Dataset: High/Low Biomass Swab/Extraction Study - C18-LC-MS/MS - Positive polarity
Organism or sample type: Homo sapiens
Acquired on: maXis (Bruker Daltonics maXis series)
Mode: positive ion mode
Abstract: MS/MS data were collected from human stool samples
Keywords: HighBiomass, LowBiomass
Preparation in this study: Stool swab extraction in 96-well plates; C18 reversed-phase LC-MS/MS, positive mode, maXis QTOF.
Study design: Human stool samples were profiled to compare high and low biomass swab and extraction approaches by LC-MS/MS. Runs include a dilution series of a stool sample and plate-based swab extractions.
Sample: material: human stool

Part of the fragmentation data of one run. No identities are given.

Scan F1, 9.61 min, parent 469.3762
DOMINANT (above 50% of base peak): m/z 469.3762
MAJOR (15-50%): m/z 130.0961 / 186.8856 / 240.0929 / 241.2321 / 255.0994 / 258.8282 / 269.8569 / 302.0767 / 381.1596 / 387.2467 / 402.9748 / 403.1025 / 406.3223 / 420.2052 / 462.0984 / 467.4187 / 467.5409

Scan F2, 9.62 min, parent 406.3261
DOMINANT (above 50% of base peak): m/z 107.9666 / 118.0478 / 124.0785 / 129.1003 / 135.0059 / 162.9984 / 163.1355 / 198.1198 / 227.1376 / 263.0482 / 327.1198 / 338.1171 / 360.3250 / 392.3496 / 406.3300
MAJOR (15-50%): m/z 173.0770 / 344.1651 / 364.3896

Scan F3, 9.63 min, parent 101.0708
DOMINANT (above 50% of base peak): m/z 101.0708
MAJOR (15-50%): m/z 100.1197 / 101.1075
MINOR (4-15%): m/z 100.0859

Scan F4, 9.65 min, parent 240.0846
DOMINANT (above 50% of base peak): m/z 158.0820 / 172.0956 / 240.0813
MAJOR (15-50%): m/z 172.1340 / 184.2153 / 198.0666 / 199.0921 / 224.1362
TRACE (below 4%): m/z 196.1073 / 199.1903

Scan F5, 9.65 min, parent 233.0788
DOMINANT (above 50% of base peak): m/z 172.0959 / 233.0779
MAJOR (15-50%): m/z 87.0432 / 96.9208 / 130.0825 / 163.0009 / 171.8185 / 173.1031 / 174.0329 / 174.0959 / 185.8867 / 190.1312 / 190.9005 / 192.9074 / 203.1012 / 208.9139 / 216.1423
MINOR (4-15%): m/z 191.1689

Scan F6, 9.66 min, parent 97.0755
DOMINANT (above 50% of base peak): m/z 78.8378 / 97.0776

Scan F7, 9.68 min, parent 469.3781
DOMINANT (above 50% of base peak): m/z 469.3799
MAJOR (15-50%): m/z 184.0938 / 269.8698 / 277.8052 / 285.8421 / 345.2576 / 466.4163 / 466.8028 / 467.2854 / 467.3297 / 467.3547
MINOR (4-15%): m/z 167.0387 / 233.0909 / 285.8085 / 331.1848 / 335.1550 / 427.1989 / 466.5408

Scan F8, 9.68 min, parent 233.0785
DOMINANT (above 50% of base peak): m/z 172.0985 / 233.0801
MAJOR (15-50%): m/z 87.0434 / 130.0870 / 173.1161 / 176.1138 / 190.9026 / 191.9063 / 194.1224 / 198.9995 / 215.1117 / 230.8079
MINOR (4-15%): m/z 173.8100 / 174.0906 / 175.1362 / 217.1080

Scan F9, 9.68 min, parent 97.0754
DOMINANT (above 50% of base peak): m/z 97.0757
MAJOR (15-50%): m/z 97.0931

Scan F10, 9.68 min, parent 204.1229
DOMINANT (above 50% of base peak): m/z 204.1258
MAJOR (15-50%): m/z 101.0586 / 130.0825 / 137.1092 / 149.0911 / 161.0926 / 162.1136 / 163.1024 / 175.1205 / 187.9743
MINOR (4-15%): m/z 146.0961 / 148.0951 / 161.1102 / 162.0959 / 176.0847

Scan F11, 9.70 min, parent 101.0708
DOMINANT (above 50% of base peak): m/z 101.0708
MINOR (4-15%): m/z 81.4309 / 92.7505

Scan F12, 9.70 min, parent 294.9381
DOMINANT (above 50% of base peak): m/z 158.9616 / 226.9486 / 226.9757 / 237.0506 / 238.1078 / 254.0941
MAJOR (15-50%): m/z 90.9773 / 135.1121 / 155.1254 / 160.9689 / 163.1456 / 172.0960 / 200.1313 / 227.1165 / 228.9509 / 275.1506 / 278.0836 / 293.1386

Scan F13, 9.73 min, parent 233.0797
DOMINANT (above 50% of base peak): m/z 233.0772
MAJOR (15-50%): m/z 87.0451 / 88.0478 / 147.0638 / 164.0917 / 172.0972 / 173.1058 / 174.1117 / 189.1156 / 190.1258 / 191.8985
MINOR (4-15%): m/z 190.1039 / 217.1374 / 231.1525
TRACE (below 4%): m/z 85.0276 / 190.8008

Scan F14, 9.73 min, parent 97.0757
DOMINANT (above 50% of base peak): m/z 97.0756
MINOR (4-15%): m/z 96.4888

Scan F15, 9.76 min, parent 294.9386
DOMINANT (above 50% of base peak): m/z 226.9509
MAJOR (15-50%): m/z 90.9784 / 139.1094 / 145.1246 / 158.9617 / 161.0246 / 176.9778 / 214.0984 / 228.9633 / 235.2208 / 237.1091 / 280.1034 / 280.1566 / 291.1679 / 293.1253 / 293.1719
MINOR (4-15%): m/z 132.0903 / 175.1154

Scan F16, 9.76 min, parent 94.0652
DOMINANT (above 50% of base peak): m/z 94.0659

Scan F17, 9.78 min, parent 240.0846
DOMINANT (above 50% of base peak): m/z 172.0962 / 240.0833
MAJOR (15-50%): m/z 113.9706 / 133.0860 / 158.0788 / 159.0851 / 170.0845 / 173.0951 / 184.2086 / 187.1166 / 194.0827 / 198.2190 / 214.9775
MINOR (4-15%): m/z 112.0767 / 172.1991 / 196.9823 / 198.0973

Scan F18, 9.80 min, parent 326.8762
DOMINANT (above 50% of base peak): m/z 90.9754 / 325.3223
MAJOR (15-50%): m/z 160.9787 / 184.8901 / 185.1686 / 204.1192 / 210.1884 / 216.0775 / 231.0037 / 237.1419 / 255.2416 / 268.8838 / 281.2650 / 283.2725 / 292.2230 / 309.2537 / 325.1679 / 325.2339

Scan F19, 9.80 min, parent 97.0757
DOMINANT (above 50% of base peak): m/z 97.0740
MINOR (4-15%): m/z 97.1968

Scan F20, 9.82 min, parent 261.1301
DOMINANT (above 50% of base peak): m/z 261.1308
MINOR (4-15%): m/z 90.9763 / 122.9933 / 140.0228 / 148.0659 / 158.0835 / 158.9722 / 202.0652 / 203.9206 / 204.1081 / 213.9409 / 232.1204 / 246.1541 / 259.1542

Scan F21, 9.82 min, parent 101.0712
DOMINANT (above 50% of base peak): m/z 101.0711
MAJOR (15-50%): m/z 92.9401

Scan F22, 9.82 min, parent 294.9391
DOMINANT (above 50% of base peak): m/z 90.9771
MAJOR (15-50%): m/z 95.0895 / 140.1075 / 158.9655 / 160.9385 / 162.9982 / 163.0540 / 172.0894 / 186.8881 / 220.1179 / 226.9528 / 237.1238 / 247.2377 / 251.1199 / 260.1089
MINOR (4-15%): m/z 91.0332

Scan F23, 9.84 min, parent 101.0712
DOMINANT (above 50% of base peak): m/z 101.0715
MAJOR (15-50%): m/z 101.1089
TRACE (below 4%): m/z 100.9230

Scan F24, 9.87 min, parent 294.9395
DOMINANT (above 50% of base peak): m/z 90.9749 / 158.9642 / 226.9536
MAJOR (15-50%): m/z 121.1024 / 172.0950 / 180.1366 / 195.1674 / 198.1843 / 226.9819 / 228.9692 / 229.0023 / 236.1761 / 241.1612 / 255.1471 / 267.2505 / 275.1904 / 293.1763 / 293.2013

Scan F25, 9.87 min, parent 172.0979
DOMINANT (above 50% of base peak): m/z 87.0456 / 172.1016
MAJOR (15-50%): m/z 118.0652
MINOR (4-15%): m/z 142.0987 / 160.2006

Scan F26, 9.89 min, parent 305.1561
DOMINANT (above 50% of base peak): m/z 305.1548
MAJOR (15-50%): m/z 303.1437 / 303.1675
MINOR (4-15%): m/z 113.0620 / 120.9865 / 129.8672 / 136.0753 / 138.9007 / 175.1100 / 207.1332 / 224.1124 / 236.9742 / 245.0950 / 247.1974 / 277.1926 / 281.0424 / 287.1446 / 289.2203

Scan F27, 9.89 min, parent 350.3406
DOMINANT (above 50% of base peak): m/z 350.3421
MAJOR (15-50%): m/z 98.1047 / 111.1170 / 121.1002 / 123.1170 / 141.1309 / 158.9574 / 214.9913 / 238.2154 / 248.8067 / 249.2491 / 270.0333 / 306.3176 / 322.3242 / 322.3512
MINOR (4-15%): m/z 210.0852 / 278.2595 / 309.2825

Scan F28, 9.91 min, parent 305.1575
DOMINANT (above 50% of base peak): m/z 305.1566
MAJOR (15-50%): m/z 303.1450
MINOR (4-15%): m/z 135.0011 / 165.1706 / 185.1743 / 190.0981 / 195.8844 / 200.0918 / 213.1042 / 220.9506 / 231.1189 / 234.0935 / 250.1473 / 258.1375 / 288.1963 / 299.0672
TRACE (below 4%): m/z 169.0411

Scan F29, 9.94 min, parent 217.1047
DOMINANT (above 50% of base peak): m/z 217.1057
MAJOR (15-50%): m/z 80.9456 / 87.8779 / 90.9763 / 110.0777 / 120.9841 / 160.0796 / 162.0932 / 177.0859 / 184.0775 / 186.0763 / 200.0918
MINOR (4-15%): m/z 144.1023 / 158.0760 / 176.1057 / 181.1196 / 188.1323 / 199.1199

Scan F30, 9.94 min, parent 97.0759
DOMINANT (above 50% of base peak): m/z 97.0752
MINOR (4-15%): m/z 96.0536
TRACE (below 4%): m/z 97.1126

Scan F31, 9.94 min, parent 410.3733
DOMINANT (above 50% of base peak): m/z 410.3759
MAJOR (15-50%): m/z 133.1043 / 142.1198 / 177.1626 / 179.0917 / 180.1229 / 216.9262 / 241.1082 / 252.2283 / 252.8715 / 291.2725 / 322.3258 / 338.3402 / 346.1815 / 349.3180 / 370.1654 / 393.3554 / 408.2621

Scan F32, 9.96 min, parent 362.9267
DOMINANT (above 50% of base peak): m/z 226.9512
MAJOR (15-50%): m/z 90.9763 / 158.9622
MINOR (4-15%): m/z 91.9824 / 141.1026 / 152.0456 / 158.9975 / 166.1688 / 190.1450 / 211.0748 / 213.1365 / 220.2304 / 224.0738 / 294.1200 / 318.1210 / 319.1786 / 327.1847 / 361.1486

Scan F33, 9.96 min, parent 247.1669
DOMINANT (above 50% of base peak): m/z 124.0880 / 247.1647
MAJOR (15-50%): m/z 117.8708 / 125.0903 / 136.0892 / 164.1198 / 186.1103
MINOR (4-15%): m/z 121.0477 / 130.0848 / 151.8789 / 163.1000 / 173.0979 / 189.1168 / 200.0949 / 205.1180 / 207.1533 / 208.0987 / 231.1192

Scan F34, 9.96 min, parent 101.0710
DOMINANT (above 50% of base peak): m/z 101.0707
MAJOR (15-50%): m/z 101.1149
MINOR (4-15%): m/z 99.7758 / 101.5552

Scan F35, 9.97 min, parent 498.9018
DOMINANT (above 50% of base peak): m/z 226.9514
MAJOR (15-50%): m/z 90.9750 / 158.9636 / 227.9637 / 362.9232
MINOR (4-15%): m/z 89.0581 / 118.1127 / 127.1469 / 199.1763 / 228.9632 / 261.1364 / 296.8746 / 364.0482 / 364.9314 / 400.2456 / 454.9505 / 460.1346 / 497.2470

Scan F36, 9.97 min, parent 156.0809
DOMINANT (above 50% of base peak): m/z 156.0811
MAJOR (15-50%): m/z 97.0736 / 114.1215 / 115.9618 / 138.0678
MINOR (4-15%): m/z 138.0281

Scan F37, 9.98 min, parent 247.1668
DOMINANT (above 50% of base peak): m/z 124.0882 / 130.0871 / 172.0943 / 186.1108
MAJOR (15-50%): m/z 94.1073 / 102.0647 / 106.9608 / 125.0883 / 142.0583 / 147.0614 / 160.0622 / 165.1120 / 189.1155 / 190.1203 / 202.0938 / 207.1218 / 218.1052 / 247.1660

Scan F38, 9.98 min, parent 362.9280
DOMINANT (above 50% of base peak): m/z 99.9666 / 117.0842 / 130.0961 / 158.9599 / 163.0746 / 226.8201 / 229.1105 / 271.1551 / 276.8518 / 292.1864
MAJOR (15-50%): m/z 82.9432 / 188.9324 / 226.9519 / 263.2353 / 265.1678 / 267.2049 / 361.1595 / 361.2313

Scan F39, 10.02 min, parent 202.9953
DOMINANT (above 50% of base peak): m/z 133.9749 / 161.9706 / 179.9788
MAJOR (15-50%): m/z 85.0422 / 87.0413 / 101.0602 / 114.9792 / 141.0482 / 143.9794 / 144.9974 / 160.9663 / 167.1954 / 178.9611 / 178.9758 / 181.9822 / 183.0875 / 186.0167 / 200.1369
